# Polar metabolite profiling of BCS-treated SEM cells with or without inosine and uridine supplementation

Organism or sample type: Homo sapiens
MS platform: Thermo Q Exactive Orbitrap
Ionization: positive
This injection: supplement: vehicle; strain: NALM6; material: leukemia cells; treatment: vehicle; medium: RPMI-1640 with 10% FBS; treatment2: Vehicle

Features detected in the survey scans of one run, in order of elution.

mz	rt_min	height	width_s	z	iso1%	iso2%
403.118	0.13	3.6e5	18	-	-	-
311.179	0.15	6.7e5	17	-	-	-
336.105	0.15	1.8e5	18	-	-	-
308.279	0.15	1.0e5	6	-	-	-
512.415	0.15	8.8e4	6	-	-	-
161.050	0.15	8.0e4	19	-	-	-
73.716	0.15	7.8e4	73	-	-	-
212.143	0.15	7.7e4	6	-	-	-
319.078	0.17	1.4e5	17	-	-	-
287.090	0.17	1.0e5	18	-	-	-
154.050	0.17	8.9e4	91	-	-	-
252.101	0.19	1.5e5	12	-	-	-
120.044	0.19	9.0e4	95	-	-	-
522.252	0.19	6.9e4	7	-	-	-
271.115	0.21	1.7e5	19	-	-	-
752.405	0.21	9.2e4	52	-	-	-
101.060	0.21	7.8e4	93	-	-	-
432.280	0.21	6.0e4	20	-	-	-
124.039	0.23	8.2e4	90	-	-	-
216.159	0.23	7.6e4	13	-	-	-
445.177	0.23	6.9e4	11	-	-	-
181.170	0.25	3.1e5	17	-	-	-
284.081	0.25	1.8e5	20	-	-	-
153.139	0.25	8.8e4	13	-	-	-
125.096	0.25	6.8e4	26	-	-	-
117.102	0.25	6.0e4	19	-	-	-
519.181	0.25	5.4e4	5	-	-	-
167.154	0.27	1.9e5	18	-	-	-
195.186	0.27	1.8e5	15	-	-	-
283.115	0.27	7.4e4	6	-	-	-
223.217	0.29	1.2e5	14	-	-	-
170.096	0.29	1.1e5	98	-	-	-
243.206	0.29	7.9e4	51	-	-	-
237.164	0.29	7.3e4	37	-	-	-
138.066	0.31	1.2e5	23	-	-	-
241.154	0.31	7.7e4	92	-	-	-
191.164	0.31	7.6e4	26	-	-	-
114.066	0.31	6.5e4	23	-	-	-
103.087	0.33	1.7e5	7	-	-	-
269.114	0.33	1.3e5	10	-	-	-
358.367	0.35	5.0e5	84	-	-	-
271.106	0.35	2.9e5	23	-	-	-
751.408	0.35	1.1e5	32	-	-	-
184.112	0.35	1.0e5	19	-	-	-
268.087	0.35	7.1e4	19	-	-	-
367.132	0.37	8.3e4	33	-	-	-
261.242	0.37	7.8e4	85	-	-	-
188.176	0.37	6.9e4	80	-	-	-
330.336	0.39	2.8e5	42	1	22	-
156.081	0.39	2.6e5	18	-	-	-
395.995	0.39	1.0e5	88	-	-	-
93.021	0.39	7.0e4	21	-	-	-
173.201	0.39	6.7e4	50	-	-	-
145.076	0.41	2.8e5	17	-	-	-
275.277	0.41	1.8e5	23	-	-	-
393.289	0.43	8.2e4	6	-	-	-
459.302	0.43	5.4e4	37	-	-	-
186.113	0.43	5.1e4	12	-	-	-
85.076	0.45	4.8e5	5	-	-	-
98.071	0.45	2.2e5	13	-	-	-
139.075	0.45	6.6e4	10	-	-	-
110.071	0.45	5.7e4	10	-	-	-
200.184	0.47	8.6e4	91	-	-	-
290.240	0.47	8.3e4	88	-	-	-
701.408	0.47	6.0e4	14	-	-	-
658.508	0.47	5.9e4	14	-	-	-
90.091	0.47	5.9e4	12	-	-	-
296.258	0.47	5.7e4	13	-	-	-
246.242	0.49	4.0e5	20	1	21	-
218.211	0.49	2.9e5	24	-	-	-
147.055	0.49	1.3e5	34	-	-	-
114.055	0.49	6.3e4	73	-	-	-
222.112	0.49	5.3e4	12	-	-	-
137.071	0.49	5.1e4	13	-	-	-
425.363	0.49	5.1e4	8	-	-	-
686.437	0.51	6.8e4	30	-	-	-
136.076	0.51	6.2e4	14	-	-	-
747.608	0.51	5.2e4	10	-	-	-
149.132	0.53	5.7e4	17	-	-	-
85.076	0.55	5.4e5	6	-	-	-
647.400	0.55	1.0e5	12	-	-	-
298.127	0.55	6.6e4	6	-	-	-
576.534	0.55	6.0e4	7	-	-	-
133.079	0.55	5.7e4	42	-	-	-
172.116	0.55	5.5e4	12	-	-	-
253.216	0.59	5.4e4	6	-	-	-
619.525	0.61	6.7e4	24	-	-	-
169.122	0.61	5.1e4	10	-	-	-
263.081	0.65	2.0e5	41	-	-	-
338.157	0.65	6.6e4	6	-	-	-
648.518	0.67	8.0e4	94	-	-	-
413.021	0.67	7.4e4	78	-	-	-
117.102	0.67	6.7e4	65	-	-	-
621.494	0.67	5.3e4	17	-	-	-
285.206	0.67	5.1e4	7	-	-	-
71.939	0.69	9.7e5	14	-	-	-
549.507	0.69	3.9e5	102	1	21	-
377.325	0.69	6.4e4	80	-	-	-
437.373	0.69	6.3e4	24	-	-	-
360.323	0.69	5.6e4	12	-	-	-
258.206	0.71	7.9e4	65	-	-	-
260.185	0.71	7.5e4	87	-	-	-
416.264	0.71	6.8e4	63	-	-	-
195.138	0.71	6.8e4	75	-	-	-
227.175	0.71	6.5e4	10	-	-	-
98.984	0.71	6.1e4	6	-	-	-
247.226	0.71	6.1e4	54	-	-	-
648.506	0.71	5.8e4	25	-	-	-
112.076	0.73	7.9e4	85	-	-	-
318.300	0.73	5.3e4	11	-	-	-
359.371	0.75	1.3e5	68	-	-	-
326.253	0.75	6.6e4	19	-	-	-
283.190	0.75	6.2e4	18	-	-	-
537.536	0.75	5.8e4	30	-	-	-
277.179	0.75	5.4e4	30	-	-	-
72.162	0.77	9.3e4	95	-	-	-
137.082	0.77	6.6e4	11	-	-	-
343.154	0.79	5.7e4	49	-	-	-
222.112	0.79	5.7e4	13	-	-	-
152.107	0.79	5.6e4	11	-	-	-
103.087	0.81	2.1e5	10	-	-	-
198.112	0.81	6.3e4	14	-	-	-
147.117	0.81	5.3e4	16	-	-	-
445.335	0.81	5.3e4	12	-	-	-
130.086	0.83	7.7e4	70	-	-	-
172.116	0.83	7.0e4	33	-	-	-
73.076	0.83	6.3e4	10	-	-	-
154.086	0.83	5.5e4	33	-	-	-
119.082	0.85	1.1e5	8	-	-	-
156.077	0.85	9.2e4	48	-	-	-
302.244	0.85	7.4e4	44	-	-	-
476.328	0.85	5.6e4	10	-	-	-
85.076	0.87	5.4e5	11	-	-	-
98.071	0.87	2.7e5	13	-	-	-
393.290	0.87	6.8e4	36	-	-	-
306.300	0.87	6.5e4	48	-	-	-
200.201	0.87	5.3e4	13	-	-	-
676.677	0.87	5.3e4	10	-	-	-
167.107	0.89	7.6e4	92	-	-	-
253.216	0.89	7.1e4	61	-	-	-
354.248	0.89	5.9e4	17	-	-	-
171.102	0.89	5.2e4	7	-	-	-
844.434	0.91	1.0e5	88	1	48	-
141.091	0.91	7.5e4	92	-	-	-
71.939	0.93	9.0e5	5	-	-	-
298.127	0.93	5.9e4	18	-	-	-
89.060	0.93	5.7e4	38	-	-	-
135.102	0.95	1.1e5	93	-	-	-
142.086	0.95	8.4e4	97	-	-	-
90.091	0.95	6.1e4	27	-	-	-
747.571	0.95	5.8e4	14	-	-	-
370.279	0.97	5.9e4	18	-	-	-
154.123	0.97	5.3e4	17	-	-	-
329.153	0.97	5.1e4	6	-	-	-
172.097	0.99	7.4e4	48	-	-	-
295.153	0.99	6.8e4	41	-	-	-
464.373	0.99	6.0e4	10	-	-	-
121.101	0.99	5.5e4	13	-	-	-
125.096	0.99	5.4e4	17	-	-	-
224.164	1.01	6.3e4	24	-	-	-
192.138	1.03	7.0e4	61	-	-	-
169.122	1.03	5.7e4	17	-	-	-
283.190	1.03	5.4e4	17	-	-	-
213.168	1.03	5.3e4	18	-	-	-
448.363	1.05	6.4e4	27	-	-	-
358.201	1.05	5.4e4	19	-	-	-
556.441	1.05	5.1e4	10	-	-	-
619.525	1.07	8.2e4	53	-	-	-
254.121	1.07	7.4e4	36	-	-	-
383.217	1.07	7.0e4	44	-	-	-
147.117	1.07	6.2e4	33	-	-	-
367.268	1.07	5.9e4	13	-	-	-
398.373	1.07	5.3e4	7	-	-	-
651.471	1.07	5.2e4	18	-	-	-
71.939	1.09	9.3e5	19	-	-	-
522.252	1.09	9.1e4	82	-	-	-
565.567	1.09	8.6e4	85	-	-	-
184.133	1.09	6.8e4	86	-	-	-
160.097	1.09	6.6e4	20	-	-	-
293.195	1.09	6.6e4	61	-	-	-
445.978	1.09	5.9e4	41	-	-	-
152.107	1.09	5.1e4	10	-	-	-
71.086	1.11	5.9e4	16	-	-	-
215.183	1.13	6.2e4	41	-	-	-
164.067	1.13	6.1e4	47	-	-	-
227.175	1.13	6.0e4	16	-	-	-
398.178	1.13	5.9e4	41	-	-	-
186.113	1.13	5.9e4	17	-	-	-
156.077	1.15	8.3e4	10	-	-	-
489.361	1.15	7.5e4	87	-	-	-
343.187	1.15	7.3e4	78	-	-	-
326.253	1.15	6.9e4	48	-	-	-
299.258	1.15	6.2e4	45	-	-	-
437.373	1.15	6.2e4	31	-	-	-
392.313	1.15	6.1e4	11	-	-	-
114.066	1.15	5.5e4	11	-	-	-
73.076	1.15	5.2e4	10	-	-	-
126.066	1.15	5.0e4	10	-	-	-
278.247	1.17	2.8e5	51	-	-	-
368.263	1.17	8.8e4	91	-	-	-
484.254	1.17	8.6e4	85	-	-	-
237.164	1.17	6.3e4	31	-	-	-
170.081	1.17	6.0e4	37	-	-	-
648.404	1.17	5.8e4	72	-	-	-
272.185	1.19	7.9e4	81	-	-	-
234.185	1.19	6.1e4	35	-	-	-
313.284	1.19	5.8e4	11	-	-	-
162.091	1.19	5.5e4	37	-	-	-
252.158	1.19	5.5e4	14	-	-	-
163.050	1.21	6.8e4	38	-	-	-
211.097	1.21	5.7e4	55	-	-	-
295.211	1.23	1.3e5	100	-	-	-
468.389	1.23	9.2e4	92	-	-	-
384.310	1.23	7.5e4	73	-	-	-
845.437	1.23	5.7e4	11	-	-	-
298.127	1.23	5.7e4	36	-	-	-
430.243	1.23	5.1e4	8	-	-	-
380.336	1.25	9.3e4	93	-	-	-
370.279	1.25	6.3e4	37	-	-	-
228.159	1.25	5.8e4	16	-	-	-
615.574	1.25	5.2e4	10	-	-	-
279.251	1.27	5.6e4	23	-	-	-
312.253	1.27	5.4e4	7	-	-	-
140.034	1.27	5.2e4	22	-	-	-
658.508	1.29	6.5e4	38	-	-	-
225.148	1.29	5.9e4	7	-	-	-
85.076	1.31	8.1e5	12	-	-	-
312.126	1.31	9.2e4	87	-	-	-
200.128	1.31	8.0e4	90	-	-	-
184.170	1.31	7.4e4	42	-	-	-
71.085	1.31	5.6e4	6	-	-	-
556.441	1.31	5.2e4	12	-	-	-
308.279	1.33	9.5e4	84	-	-	-
319.284	1.33	8.2e4	18	-	-	-
216.159	1.33	8.0e4	70	-	-	-
179.107	1.33	6.3e4	30	-	-	-
229.143	1.33	5.5e4	14	-	-	-
445.335	1.33	5.5e4	27	-	-	-
131.162	1.36	1.5e5	72	-	-	-
384.295	1.36	1.1e5	94	-	-	-
156.077	1.36	9.1e4	7	-	-	-
434.311	1.36	8.1e4	84	-	-	-
512.415	1.36	7.8e4	74	-	-	-
139.112	1.36	7.3e4	81	-	-	-
137.082	1.36	7.2e4	10	-	-	-
193.122	1.36	7.1e4	53	-	-	-
752.405	1.36	7.1e4	35	-	-	-
125.096	1.36	5.6e4	35	-	-	-
81.070	1.36	5.5e4	33	-	-	-
141.066	1.36	5.3e4	26	-	-	-
140.082	1.38	1.6e5	49	-	-	-
112.087	1.38	1.5e5	100	-	-	-
445.177	1.38	8.8e4	76	-	-	-
239.128	1.38	7.9e4	79	-	-	-
520.333	1.38	7.8e4	24	-	-	-
191.164	1.38	7.3e4	56	-	-	-
651.470	1.38	6.7e4	8	-	-	-
152.071	1.38	6.3e4	85	-	-	-
73.076	1.38	6.0e4	14	-	-	-
243.206	1.38	5.8e4	32	-	-	-
158.081	1.38	5.4e4	30	-	-	-
123.117	1.38	5.2e4	23	-	-	-
388.253	1.40	1.3e5	59	-	-	-
476.306	1.40	1.1e5	50	-	-	-
614.482	1.40	7.9e4	88	-	-	-
98.071	1.42	4.5e5	5	-	-	-
103.087	1.42	3.7e5	6	-	-	-
119.081	1.42	2.4e5	8	-	-	-
110.071	1.42	8.6e4	30	-	-	-
165.091	1.42	6.9e4	59	-	-	-
285.206	1.42	5.6e4	33	-	-	-
172.170	1.42	5.5e4	27	-	-	-
197.117	1.42	5.3e4	10	-	-	-
432.280	1.44	1.4e5	47	-	-	-
81.045	1.44	1.1e5	73	-	-	-
280.100	1.44	1.1e5	92	-	-	-
127.050	1.44	6.2e4	6	-	-	-
172.116	1.44	6.2e4	20	-	-	-
225.148	1.44	5.6e4	16	-	-	-
127.112	1.44	5.4e4	29	-	-	-
151.112	1.44	5.2e4	6	-	-	-
156.102	1.46	1.0e5	99	-	-	-
133.079	1.46	5.7e4	14	-	-	-
344.227	1.48	1.5e5	63	-	-	-
190.107	1.48	1.3e5	97	-	-	-
251.000	1.48	7.2e4	84	-	-	-
139.075	1.48	6.9e4	62	-	-	-
173.201	1.48	6.7e4	27	-	-	-
440.943	1.48	6.5e4	54	-	-	-
403.232	1.48	6.3e4	69	-	-	-
193.144	1.50	7.4e4	84	-	-	-
211.096	1.50	6.5e4	17	-	-	-
186.222	1.50	5.8e4	16	-	-	-
188.092	1.50	5.4e4	20	-	-	-
318.190	1.50	5.2e4	10	-	-	-
283.190	1.50	5.1e4	19	-	-	-
570.457	1.52	1.0e5	98	-	-	-
237.169	1.52	8.4e4	90	-	-	-
123.040	1.52	7.7e4	88	-	-	-
186.113	1.54	6.2e4	10	-	-	-
393.290	1.54	5.3e4	8	-	-	-
300.201	1.56	1.4e5	92	-	-	-
240.152	1.56	7.4e4	67	-	-	-
198.112	1.56	5.7e4	24	-	-	-
222.112	1.56	5.6e4	14	-	-	-
224.164	1.56	5.5e4	8	-	-	-
156.081	1.56	5.2e4	12	-	-	-
71.939	1.58	8.4e5	15	-	-	-
708.484	1.58	1.2e5	67	-	-	-
283.175	1.58	1.2e5	72	-	-	-
150.112	1.58	7.8e4	59	-	-	-
202.144	1.58	5.6e4	10	-	-	-
164.067	1.58	5.5e4	8	-	-	-
445.335	1.58	5.4e4	10	-	-	-
328.295	1.60	1.1e5	45	-	-	-
100.076	1.60	8.2e4	14	-	-	-
88.112	1.60	7.5e4	82	-	-	-
160.097	1.60	5.8e4	14	-	-	-
556.441	1.60	5.3e4	10	-	-	-
403.232	1.60	5.2e4	6	-	-	-
89.060	1.60	5.2e4	25	-	-	-
271.226	1.62	8.6e4	93	-	-	-
188.128	1.62	8.4e4	87	-	-	-
223.097	1.62	7.0e4	5	-	-	-
383.217	1.62	6.1e4	14	-	-	-
256.175	1.64	1.3e5	97	-	-	-
336.311	1.66	8.7e4	81	-	-	-
299.257	1.68	6.3e4	26	-	-	-
196.126	1.70	6.5e4	48	-	-	-
122.071	1.72	1.2e5	11	-	-	-
341.304	1.74	1.1e5	6	-	-	-
838.555	1.76	7.8e5	28	-	-	-
98.071	1.76	3.0e5	6	-	-	-
385.273	1.76	2.5e5	8	-	-	-
84.620	1.78	4.4e5	3	-	-	-
339.289	1.80	6.8e5	24	-	-	-
853.095	1.80	3.5e5	5	-	-	-
824.565	1.80	3.4e5	7	-	-	-
891.105	1.80	3.2e5	7	-	-	-
633.077	1.82	7.6e5	14	-	-	-
902.393	1.82	5.0e5	7	-	-	-
789.036	1.82	4.4e5	9	-	-	-
810.549	1.82	4.1e5	7	-	-	-
802.550	1.82	3.9e5	6	-	-	-
836.542	1.84	9.5e5	29	-	-	-
578.884	1.84	4.2e5	6	-	-	-
839.557	1.84	3.8e5	10	-	-	-
676.301	1.86	8.1e5	15	-	-	-
628.536	1.86	7.7e5	21	-	-	-
662.094	1.86	6.7e5	16	3	104	-
579.039	1.86	6.3e5	8	-	-	-
568.376	1.86	6.1e5	9	-	-	-
597.727	1.86	6.0e5	11	-	-	-
877.089	1.86	5.5e5	8	-	-	-
612.736	1.86	5.4e5	10	-	-	-
868.589	1.86	5.2e5	7	-	-	-
825.066	1.86	5.2e5	7	-	-	-
840.567	1.86	5.0e5	16	-	-	-
855.577	1.86	4.0e5	7	-	-	-
847.077	1.86	3.8e5	8	-	-	-
835.604	1.88	9.5e5	18	-	-	-
583.050	1.88	8.7e5	10	-	-	-
564.698	1.88	8.5e5	7	-	-	-
605.550	1.88	7.6e5	29	-	-	-
767.539	1.88	7.2e5	42	-	-	-
603.534	1.88	6.5e5	17	-	-	-
554.036	1.88	4.7e5	6	-	-	-
784.026	1.88	4.7e5	9	-	-	-
744.508	1.88	4.2e5	8	-	-	-
822.634	1.88	4.1e5	14	-	-	-
882.604	1.90	9.7e5	22	1	63	-
730.458	1.90	9.6e5	21	-	-	-
342.190	1.90	9.4e5	22	-	-	-
854.573	1.90	8.4e5	24	2	54	-
578.382	1.90	7.7e5	24	-	-	-
843.545	1.90	7.0e5	29	1	61	-
645.428	1.90	6.9e5	28	-	-	-
769.510	1.90	6.7e5	6	-	-	-
813.541	1.90	6.7e5	17	2	79	-
530.351	1.90	6.3e5	8	-	-	-
555.020	1.90	6.2e5	10	-	-	-
853.047	1.90	6.2e5	17	-	-	-
515.006	1.90	5.9e5	11	3	82	-
805.536	1.90	5.5e5	9	-	-	-
898.601	1.90	5.3e5	14	-	-	-
833.063	1.90	5.2e5	9	-	-	-
902.571	1.90	5.1e5	15	-	-	-
823.511	1.92	8.6e5	16	2	73	-
617.396	1.92	8.4e5	15	-	-	-
865.556	1.92	8.0e5	15	-	-	-
577.518	1.92	7.2e5	28	-	-	-
470.332	1.92	7.1e5	17	-	-	-
612.401	1.92	6.7e5	9	-	-	-
845.522	1.92	6.6e5	10	2	87	-
658.291	1.92	6.4e5	10	-	-	-
462.298	1.92	6.3e5	9	-	-	-
846.538	1.92	5.9e5	14	-	-	-
754.534	1.92	5.8e5	31	-	-	-
568.710	1.92	5.7e5	10	-	-	-
520.339	1.92	5.6e5	10	-	-	-
